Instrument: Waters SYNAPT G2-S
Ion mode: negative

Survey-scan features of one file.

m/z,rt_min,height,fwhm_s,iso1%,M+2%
272.881,9.70,3.3e2,45,-,-
604.707,9.70,2.9e2,25,-,-
724.712,9.70,2.9e2,37,-,-
490.807,9.70,2.8e2,32,-,-
680.805,9.70,2.7e2,32,-,-
196.904,9.70,2.5e2,85,-,-
568.754,9.70,2.4e2,33,-,-
206.898,9.76,1.4e3,65,-,-
118.927,9.76,1.1e3,169,-,-
239.836,9.76,7.9e2,65,-,-
594.754,9.76,7.2e2,17,-,-
714.754,9.76,6.7e2,60,-,-
264.856,9.76,6.6e2,56,-,-
377.272,9.76,6.1e2,61,-,-
142.928,9.76,5.7e2,40,-,-
296.890,9.76,4.0e2,25,-,-
834.751,9.76,4.0e2,21,-,-
704.791,9.76,3.0e2,52,-,-
832.740,9.76,2.9e2,28,-,-
778.728,9.76,2.9e2,44,-,-
380.755,9.76,2.5e2,37,-,-
704.722,9.76,2.5e2,88,-,-
558.792,9.76,2.4e2,32,-,-
469.902,9.76,2.3e2,28,-,-
222.841,9.84,1.7e3,76,25,-
306.823,9.84,1.6e3,72,-,-
358.845,9.84,8.7e2,80,-,-
290.858,9.84,6.6e2,44,-,-
656.881,9.84,5.5e2,53,-,-
183.013,9.84,5.3e2,28,-,-
526.761,9.84,5.3e2,65,-,-
495.821,9.84,3.1e2,17,-,-
305.177,9.84,2.9e2,41,-,-
406.846,9.84,2.6e2,20,-,-
380.825,9.84,2.4e2,69,-,-
646.853,9.84,2.3e2,37,-,-
179.056,9.84,2.2e2,43,-,-
690.831,9.84,1.9e2,60,-,-
510.791,9.90,6.6e2,76,-,-
236.841,9.90,5.9e2,48,-,-
